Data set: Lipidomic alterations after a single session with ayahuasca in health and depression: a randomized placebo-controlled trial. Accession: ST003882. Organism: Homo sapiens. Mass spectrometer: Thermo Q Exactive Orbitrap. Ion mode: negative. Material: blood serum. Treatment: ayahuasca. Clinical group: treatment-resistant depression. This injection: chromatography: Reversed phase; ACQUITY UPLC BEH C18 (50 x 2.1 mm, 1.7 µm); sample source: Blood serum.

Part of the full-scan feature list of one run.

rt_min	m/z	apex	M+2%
3.70	376.943	7.3e4	-
3.71	290.906	9.3e4	-
3.71	213.113	8.5e4	-
3.72	141.011	2.5e5	-
3.72	146.961	8.3e4	-
3.74	111.020	8.8e4	-
3.74	223.798	8.6e4	-
3.74	173.045	6.6e4	-
3.75	494.828	6.8e4	-
3.75	331.176	6.7e4	-
3.76	346.879	3.8e5	-
3.76	216.916	1.4e5	-
3.76	543.297	1.2e5	-
3.76	142.910	7.2e4	-
3.77	268.901	2.5e5	-
3.77	365.889	1.5e5	-
3.77	201.035	8.4e4	-
3.77	212.929	6.8e4	-
3.78	215.165	7.3e4	-
3.80	217.020	7.4e4	-
3.80	358.951	6.8e4	-
3.81	410.162	7.1e4	-
3.81	172.966	6.7e4	-
3.82	230.935	7.2e4	-
3.83	512.838	9.7e4	-
3.83	229.144	8.5e4	-
3.85	366.886	3.1e5	-
3.86	201.016	7.6e4	-
3.87	331.140	1.0e5	-
3.87	287.045	7.2e4	-
3.88	236.953	1.3e5	-
3.88	282.971	1.0e5	-
3.88	367.886	7.8e4	-
3.88	472.917	7.5e4	-
3.90	470.885	8.3e4	-
3.90	350.850	6.7e4	-
3.91	257.103	8.0e4	-
3.91	396.876	7.3e4	-
3.92	334.897	2.9e5	-
3.92	323.220	6.8e4	-
3.93	495.225	1.4e5	-
3.93	419.239	1.3e5	-
3.93	393.268	7.1e4	-
3.93	122.025	6.7e4	-
3.94	413.222	3.6e5	-
3.94	125.900	1.3e5	-
3.94	146.961	1.1e5	-
3.94	216.004	9.7e4	-
3.94	140.986	8.1e4	-
3.94	406.288	6.6e4	-
3.94	127.996	6.6e4	-
3.96	397.244	1.2e5	-
3.96	429.198	9.8e4	-
3.96	357.192	6.9e4	-
3.97	129.019	8.4e4	-
3.97	315.254	7.5e4	-
3.98	230.934	7.1e4	-
3.98	215.165	7.0e4	-
3.99	141.011	2.5e5	-
3.99	227.093	7.1e4	-
4.01	140.972	1.2e5	-
4.01	406.936	9.3e4	-
4.01	301.078	7.1e4	-
4.02	217.012	2.7e5	-
4.02	149.061	7.6e4	-
4.03	235.921	8.2e4	-
4.03	367.886	6.5e4	-
4.05	286.951	7.3e4	-
4.05	357.192	7.1e4	-
4.05	301.166	6.9e4	-
4.07	157.994	7.9e4	-
4.07	457.998	7.7e4	-
4.08	145.087	8.1e4	-
4.08	230.028	7.3e4	-
4.08	406.289	6.5e4	-
4.09	149.009	7.0e4	-
4.09	313.238	6.6e4	-
4.10	254.907	7.7e4	-
4.12	216.994	1.8e5	-
4.12	117.056	8.2e4	-
4.12	139.023	6.6e4	-
4.13	229.144	6.9e4	-
4.14	125.900	1.1e5	-
4.16	339.290	7.7e4	-
4.18	376.944	8.9e4	-
4.18	334.993	8.2e4	-
4.19	375.166	7.3e4	-
4.20	141.011	2.4e5	-
4.21	125.900	1.0e5	-
4.21	113.024	7.1e4	-
4.21	345.155	7.1e4	-
4.21	300.912	6.7e4	-
4.21	445.244	6.6e4	-
4.23	332.884	1.0e5	-
4.23	435.861	9.2e4	-
4.24	146.960	1.4e5	-
4.24	146.961	1.1e5	-
4.24	136.936	7.8e4	-
4.25	140.973	1.2e5	-
4.25	318.037	9.5e4	-
